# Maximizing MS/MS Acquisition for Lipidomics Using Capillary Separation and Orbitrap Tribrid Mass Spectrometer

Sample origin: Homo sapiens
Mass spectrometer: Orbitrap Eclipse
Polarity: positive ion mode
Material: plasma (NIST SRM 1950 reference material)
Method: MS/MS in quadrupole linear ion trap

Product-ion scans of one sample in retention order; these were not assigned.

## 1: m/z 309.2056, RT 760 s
54.920 50
57.002 209
58.946 999
66.986 47
68.904 41
81.111 69
83.071 101
84.025 41
85.050 50
95.108 83
97.094 55
98.960 67
102.102 43
107.018 51
109.100 104
117.051 104
120.949 80
123.107 619
125.098 47
133.048 80
135.041 98
145.062 57
149.092 64
160.997 45
163.035 47
164.991 91
177.004 44
179.082 58
193.113 55
207.032 158
212.947 73
235.170 45
249.084 95
267.162 58
290.972 56
291.320 72

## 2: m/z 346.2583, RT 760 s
66.995 82
81.020 89
84.978 99
95.134 68
99.016 131
101.102 102
102.023 487
106.954 74
108.101 73
109.087 106
110.981 56
113.010 51
121.074 47
123.032 256
127.067 52
129.025 106
130.994 94
145.041 83
147.176 52
149.053 73
163.117 166
164.876 48
174.956 56
181.186 126
184.204 66
189.154 64
198.966 104
202.178 62
222.921 48
246.161 340
265.075 60
293.153 53
298.107 58
311.171 100
328.174 56
346.263 999

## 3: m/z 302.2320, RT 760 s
54.946 128
57.030 150
57.946 44
67.027 152
69.087 149
71.093 72
81.074 187
83.069 77
84.913 94
92.966 52
95.078 244
97.121 47
98.995 999
101.136 40
102.099 425
105.024 38
107.128 57
109.112 134
113.068 112
119.130 42
128.025 41
131.157 90
133.172 46
137.061 44
140.979 60
162.111 56
163.065 153
165.061 201
172.962 36
189.093 163
202.099 192
213.120 184
242.278 67
249.034 55
256.233 37
284.101 114

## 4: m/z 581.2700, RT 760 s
69.994 62
81.010 73
95.073 82
105.990 156
111.050 229
117.915 89
119.104 999
120.141 579
121.095 104
123.093 93
134.170 108
134.956 157
136.104 138
146.931 82
150.922 73
166.111 73
169.956 65
266.104 81
268.196 261
269.155 62
278.247 70
282.103 169
284.253 106
294.332 67
312.064 70
372.664 71
430.026 79
441.338 82
452.177 72
453.060 67
467.246 109
511.349 80
529.160 63
536.326 63
538.040 68
564.276 141

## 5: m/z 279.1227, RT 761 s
56.960 127
69.033 33
80.956 23
82.992 22
86.919 23
121.092 21
133.125 42
148.998 999

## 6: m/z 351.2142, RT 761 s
54.964 145
56.938 295
59.035 221
70.982 157
80.989 276
94.997 216
97.130 152
99.051 135
101.062 999
102.066 742
107.079 126
121.114 188
123.158 752
133.096 579
134.944 210
143.042 460
144.964 200
149.152 154
161.084 157
163.073 130
171.081 432
172.090 229
184.194 666
187.186 137
193.133 521
202.076 622
219.181 545
227.902 459
230.975 170
284.199 129
291.005 121
293.326 113
295.168 158
302.319 135
315.143 151
333.281 791

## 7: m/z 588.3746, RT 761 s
66.938 72
71.016 65
83.089 52
89.101 89
97.094 57
109.134 259
110.870 84
119.136 117
122.887 49
125.010 61
135.020 67
137.029 63
155.042 92
170.982 62
174.127 63
176.895 66
189.069 207
227.128 514
228.966 51
285.085 51
293.217 50
306.864 72
328.161 48
381.175 305
382.866 94
383.218 574
399.230 999
453.115 60
454.361 80
465.016 49
472.185 62
481.551 69
528.375 65
539.450 51
553.321 477
570.328 80

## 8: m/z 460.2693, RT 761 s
73.065 40
102.005 45
119.123 999
120.073 510
121.108 40
129.008 40
133.104 60
135.058 87
136.107 104
143.114 64
148.998 267
151.048 102
165.034 70
167.070 60
169.141 39
202.249 41
221.105 52
222.891 50
225.071 235
226.087 51
227.092 195
239.138 61
241.004 127
282.230 46
283.051 53
284.820 53
301.081 95
332.125 38
340.908 85
361.007 40
379.257 52
413.136 45
416.236 50
418.950 51
443.385 41
444.200 65

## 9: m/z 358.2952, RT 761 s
54.952 63
56.949 22
81.083 27
85.023 82
99.061 999
135.068 40
161.042 60
191.026 348
225.082 40
269.139 146

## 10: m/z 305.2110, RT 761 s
58.025 97
69.022 174
81.088 137
84.952 86
91.026 170
91.968 121
95.031 246
97.088 85
105.109 92
107.146 103
109.095 179
111.099 229
112.976 97
121.129 85
123.052 205
133.112 123
135.019 255
145.043 171
159.030 88
163.987 999
171.081 111
174.959 102
177.110 107
199.097 134
201.152 91
207.161 103
212.256 111
221.080 108
230.965 82
245.166 140
249.143 93
259.228 328
263.138 113
269.244 164
286.968 116
287.303 238

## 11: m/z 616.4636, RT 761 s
70.961 96
85.105 400
87.019 104
88.064 270
89.047 999
117.041 222
119.144 623
121.005 142
133.108 709
135.100 221
157.191 133
158.989 123
164.104 130
174.957 212
177.099 214
184.170 193
185.235 108
201.960 176
207.195 134
225.169 92
238.943 93
255.893 148
295.156 100
313.133 162
315.105 117
356.160 121
371.458 98
390.330 95
452.267 159
477.429 112
497.145 101
539.595 130
556.078 224
571.902 96
580.619 127
598.304 112

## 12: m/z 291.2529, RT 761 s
56.996 91
69.026 31
70.988 39
81.023 42
83.101 26
89.051 29
92.870 24
95.025 46
105.032 70
109.091 54
110.958 23
120.984 999
123.126 86
133.003 39
135.009 36
137.079 37
149.111 21
151.074 28
159.013 22
161.126 31
163.019 22
163.924 27
165.069 53
175.118 63
178.978 35
197.036 448
201.182 24
213.064 41
217.209 22
219.062 21
230.980 45
245.233 29
249.110 26
255.307 27
263.176 27
273.169 100

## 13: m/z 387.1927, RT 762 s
56.958 24
70.945 25
83.075 77
100.951 32
119.107 49
120.070 32
175.020 222
224.916 36
227.037 77
231.045 79
275.018 128
331.095 999

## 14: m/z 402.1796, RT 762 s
72.946 193
91.018 164
99.051 999
99.984 289
117.067 125
119.088 944
120.115 593
123.055 124
128.974 111
135.032 144
149.005 193
149.999 157
156.920 104
166.970 211
168.074 102
171.059 332
185.073 215
221.093 339
222.027 487
225.047 859
226.111 911
226.938 199
227.952 202
239.113 673
240.064 671
252.085 131
282.119 100
294.997 96
295.366 125
296.123 989
299.082 99
299.951 505
314.049 169
329.000 87
343.249 98
385.145 93

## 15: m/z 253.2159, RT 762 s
54.965 265
56.979 506
66.974 172
69.024 320
71.067 234
81.075 320
83.045 252
85.044 117
89.049 85
97.079 167
98.992 400
105.097 148
107.072 118
109.039 359
111.047 102
113.141 120
119.005 170
121.123 156
123.087 286
133.034 115
135.084 93
137.180 139
141.032 378
147.092 108
151.038 138
161.024 110
169.103 85
179.088 280
183.075 88
193.151 120
197.130 595
207.055 222
211.097 137
217.116 121
225.104 120
235.086 999

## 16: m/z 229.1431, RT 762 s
54.936 167
56.966 105
67.001 37
68.972 194
71.100 61
81.070 45
83.046 123
89.048 32
93.037 32
96.971 43
99.037 37
100.097 999
101.131 33
105.040 68
107.101 22
108.071 370
109.087 62
111.085 37
114.080 152
115.083 80
117.043 23
121.028 37
123.148 26
135.090 25
141.130 26
142.026 40
147.163 23
150.996 105
155.121 48
159.023 60
169.033 31
173.131 57
183.068 26
187.150 30
201.059 39
211.131 32

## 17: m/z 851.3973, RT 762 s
123.019 26
154.088 24
204.853 31
282.291 21
436.911 36
437.216 604
438.183 874
439.215 999
439.885 25
453.086 24
491.237 34
500.387 23
581.525 40
690.642 22
733.048 35
737.639 29

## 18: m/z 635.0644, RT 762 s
61.968 800
100.968 100
121.104 228
123.033 112
137.115 102
159.803 101
174.926 119
183.960 187
216.233 150
217.047 175
259.170 116
270.882 188
307.184 124
324.216 114
346.736 96
387.070 196
421.126 288
436.096 125
438.168 117
441.944 113
447.153 175
453.231 149
459.324 176
508.865 107
513.065 165
523.201 150
546.785 138
557.412 173
574.768 200
579.278 103
589.365 169
613.172 137
617.192 999
617.733 236
618.105 165
618.672 141

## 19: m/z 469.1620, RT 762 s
80.975 340
83.094 410
99.987 251
102.065 465
119.022 174
122.950 999
133.021 232
167.971 207
169.052 233
182.096 188
184.235 174
193.137 149
202.193 297
215.948 225
227.220 165
235.221 178
239.155 198
266.874 219
271.216 162
284.339 287
284.788 255
312.814 217
320.806 194
321.225 666
327.070 179
329.211 267
341.196 157
377.028 346
409.228 781
416.234 157
423.011 194
423.353 225
425.177 156
451.134 194
451.445 199
452.258 277

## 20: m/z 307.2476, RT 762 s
57.015 328
58.949 890
68.979 144
71.017 89
81.082 91
83.030 128
85.057 97
95.092 174
98.943 110
109.081 237
111.103 100
115.112 113
119.068 100
121.030 999
123.091 171
133.055 72
134.041 74
135.068 145
149.095 102
161.161 80
163.074 211
164.980 87
173.088 104
177.100 78
179.068 98
187.036 92
191.238 97
213.107 339
219.191 120
229.182 106
233.222 134
247.213 136
249.079 85
261.183 76
271.149 212
289.227 317

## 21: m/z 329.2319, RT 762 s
54.977 34
57.009 62
67.007 72
69.070 40
81.010 29
83.076 41
84.964 43
95.046 79
97.104 54
99.006 999
101.085 70
105.063 30
109.030 54
111.075 72
123.152 93
128.956 57
135.134 44
137.058 31
147.081 41
163.138 48
174.973 107
176.988 69
181.096 66
199.095 49
208.940 32
221.074 44
222.041 69
225.028 35
226.085 55
229.171 30
238.916 61
239.296 37
239.928 105
241.049 37
269.177 40
311.140 73

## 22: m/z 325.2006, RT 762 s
54.897 62
56.977 402
58.973 96
69.048 128
70.906 127
81.109 110
83.076 132
85.097 158
95.072 96
97.015 109
104.997 67
109.139 140
111.044 124
123.030 106
133.074 288
137.166 121
151.106 91
163.086 72
167.076 145
177.065 60
179.089 87
185.060 65
187.094 65
193.032 66
207.001 65
209.129 999
222.859 89
237.152 691
251.010 98
264.951 90
265.252 98
269.173 295
279.083 81
289.272 111
293.063 99
307.180 278

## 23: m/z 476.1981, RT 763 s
81.054 180
101.976 338
123.152 690
149.045 370
150.973 168
167.029 165
169.014 249
184.026 331
202.160 999
222.113 225
225.084 265
225.919 186
227.066 510
238.989 210
240.118 435
241.226 400
242.096 153
281.054 166
284.756 457
285.181 353
296.123 258
297.177 181
298.216 155
299.920 203
300.953 245
301.840 202
302.217 238
334.687 321
335.241 288
345.110 181
372.134 654
383.675 182
384.756 281
385.437 187
412.729 224
446.014 159

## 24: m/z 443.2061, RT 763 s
91.004 28
119.058 999
133.085 34
148.969 45
167.016 34
221.028 138
239.063 161
285.008 29
298.981 31

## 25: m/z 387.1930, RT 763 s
56.953 82
71.015 103
72.051 27
73.034 45
80.907 56
83.091 80
84.048 45
85.067 108
90.974 46
95.036 35
101.084 155
111.093 265
123.032 117
129.028 477
143.114 34
144.936 57
147.103 175
159.070 29
174.979 189
175.977 112
202.013 115
216.233 33
225.096 29
226.931 47
227.990 49
230.884 50
232.041 54
241.987 33
275.128 42
276.085 57
284.713 61
285.132 54
299.143 28
331.219 250
332.200 999
355.066 94

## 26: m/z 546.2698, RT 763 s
91.059 37
115.087 64
115.966 32
119.025 999
120.119 432
123.088 42
133.096 357
133.979 23
134.947 24
164.893 22
184.136 31
195.200 21
202.142 29
223.081 21
261.199 39
285.140 49
293.023 26
311.110 21
316.954 28
329.878 24
343.147 34
390.870 23
445.127 28
461.304 21
472.364 21
529.256 58

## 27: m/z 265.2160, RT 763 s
56.949 999
69.063 398
80.991 456
83.035 164
85.017 144
95.081 333
97.072 268
109.116 287
111.088 169
117.048 187
119.040 291
121.126 404
123.114 366
125.091 255
133.116 436
135.131 527
137.009 151
139.005 241
145.154 167
149.153 564
152.963 146
158.893 268
162.931 186
167.074 164
176.831 215
177.172 154
181.002 209
189.107 233
193.152 185
205.092 288
207.033 163
209.146 329
219.179 195
223.019 233
229.171 211
247.165 356

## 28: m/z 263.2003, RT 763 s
57.009 656
67.007 232
68.990 506
80.962 313
82.973 348
94.983 999
97.094 266
104.986 243
107.111 445
109.032 528
113.147 270
119.069 259
121.060 438
123.040 518
131.165 209
133.055 602
135.020 350
136.960 230
145.013 282
146.980 204
149.114 301
151.056 253
160.919 283
161.970 254
163.087 195
164.997 685
179.123 244
188.980 223
203.059 435
205.146 445
206.863 224
207.247 265
217.039 383
220.940 589
244.937 344
245.243 306

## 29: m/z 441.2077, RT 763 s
99.104 817
105.023 35
119.091 999
121.025 22
133.077 48
135.041 33
184.082 20
352.121 245
423.288 28

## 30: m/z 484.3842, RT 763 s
57.024 253
69.061 146
71.070 171
80.982 392
84.006 231
85.020 275
88.966 823
100.071 611
102.082 607
119.091 135
123.124 860
124.102 412
133.039 610
142.042 164
143.102 204
177.104 293
184.118 649
202.120 724
215.986 527
228.058 179
283.149 315
285.182 999
298.282 202
326.288 135
327.174 204
334.874 252
335.336 572
335.809 239
384.086 267
392.052 151
392.426 162
412.488 427
412.939 329
413.239 376
450.973 150
452.458 145

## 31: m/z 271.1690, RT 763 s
54.975 529
56.938 999
66.932 301
69.058 798
71.044 481
81.078 813
83.094 644
85.067 330
88.098 891
93.129 243
97.034 470
99.009 485
104.996 235
107.086 320
109.104 709
111.095 349
119.041 205
123.030 546
129.880 324
133.045 224
134.957 487
137.080 287
142.107 972
145.017 282
147.079 432
155.030 186
157.029 217
159.075 384
171.161 305
183.153 304
197.208 382
211.076 467
215.003 365
225.156 290
229.094 648
253.138 612

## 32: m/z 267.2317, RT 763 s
54.996 133
57.013 999
68.950 407
71.067 246
81.055 470
84.980 347
97.095 438
99.017 523
101.033 229
104.909 268
107.114 293
109.036 650
112.963 118
119.147 292
121.125 256
123.070 446
125.044 196
133.086 904
135.118 169
136.899 158
147.144 120
149.008 246
150.922 191
161.015 281
163.006 115
169.062 222
179.125 408
189.049 154
193.026 299
207.180 344
211.080 206
221.018 227
225.194 421
231.061 220
239.117 367
249.134 529

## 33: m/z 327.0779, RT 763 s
57.033 61
71.036 56
72.952 86
81.029 77
85.034 146
90.948 58
92.971 70
94.996 101
98.947 434
102.122 93
109.096 57
125.098 40
127.082 46
135.021 71
137.059 78
152.977 63
166.904 40
175.008 42
184.059 40
188.113 44
202.089 97
212.186 48
221.125 863
225.046 347
226.004 58
226.917 56
227.275 57
228.165 54
230.138 62
234.062 87
239.106 999
240.104 48
243.941 41
252.190 45
292.276 48
310.125 125

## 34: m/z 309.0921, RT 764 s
56.958 122
58.998 999
69.030 69
71.075 77
81.064 86
83.116 72
85.022 93
93.086 48
95.041 118
97.077 76
100.978 55
107.129 88
109.059 159
110.963 58
117.127 130
121.157 62
123.054 747
133.026 108
135.102 98
138.978 50
143.066 43
147.050 60
151.000 59
161.125 44
189.029 47
193.063 87
196.993 56
202.069 47
207.131 191
213.120 166
235.106 49
237.140 44
245.062 48
249.083 117
263.153 65
291.199 188

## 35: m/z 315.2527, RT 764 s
54.998 58
56.995 88
57.997 28
66.913 34
69.017 24
70.987 65
80.995 75
83.088 46
85.099 130
90.918 48
91.913 35
95.076 44
97.035 56
102.028 290
109.111 47
111.056 24
112.988 42
123.041 176
139.181 39
140.032 39
148.106 24
149.193 28
159.036 189
176.084 240
184.177 46
187.102 28
188.148 52
202.168 27
203.042 22
204.073 45
216.112 999
227.095 55
253.077 23
260.034 59
298.173 73
298.830 27

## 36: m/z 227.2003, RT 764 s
54.995 999
55.965 348
56.967 266
59.960 115
66.995 157
69.093 173
70.012 59
71.012 137
72.935 164
74.022 97
80.918 240
83.081 473
84.077 356
85.074 58
88.012 318
93.059 67
95.052 501
95.864 56
96.984 174
99.084 45
105.011 65
107.010 46
109.104 325
110.118 130
111.096 48
119.072 60
123.021 88
124.059 56
133.070 76
136.115 92
152.177 67
175.096 104
185.999 57
200.086 174
209.843 57
210.153 100

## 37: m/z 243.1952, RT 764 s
54.939 429
56.985 576
61.957 191
66.930 185
69.039 235
70.994 126
81.021 674
85.077 405
95.058 107
97.123 161
99.051 111
102.043 999
107.063 170
109.029 212
121.061 162
123.047 568
131.045 116
133.122 140
135.085 137
141.970 103
142.993 307
145.038 349
149.072 181
155.932 89
157.026 128
159.026 282
169.160 253
173.029 161
183.024 126
187.077 223
192.967 157
197.243 175
201.119 569
202.000 463
215.018 238
228.084 141

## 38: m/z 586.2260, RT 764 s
82.997 28
86.961 52
88.982 81
119.097 58
123.137 42
130.121 29
133.050 155
172.054 20
175.096 30
177.067 29
183.977 35
195.059 53
202.130 28
203.007 23
215.929 20
227.204 22
270.928 20
291.280 24
303.208 27
327.291 32
371.257 47
372.024 20
397.403 53
421.981 33
423.247 60
439.176 39
451.408 230
452.244 999
459.281 21
468.822 23
533.540 33
559.818 26
568.280 56

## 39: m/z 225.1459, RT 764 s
52.967 21
54.893 999
56.943 114
67.032 22
69.072 81
71.029 50
78.988 118
81.014 363
83.034 50
84.989 27
95.054 115
97.067 37
105.015 511
109.126 68
111.114 21
119.011 35
121.097 26
122.978 26
141.048 26
147.072 73
149.123 23
151.062 44
165.142 44
169.128 49
179.122 32
197.150 81
207.190 34

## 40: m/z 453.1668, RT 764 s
56.954 49
81.007 55
89.115 73
100.094 205
102.131 123
111.107 39
123.005 70
133.052 96
137.887 64
142.058 628
156.136 692
158.107 43
169.081 32
170.199 51
170.938 41
174.089 38
183.929 47
193.807 33
194.880 89
210.140 56
227.275 51
228.110 47
229.014 49
239.025 118
245.018 33
262.107 31
281.153 89
284.765 33
314.183 173
323.036 33
339.163 52
353.840 33
354.208 999
394.175 36
401.470 38
436.210 127
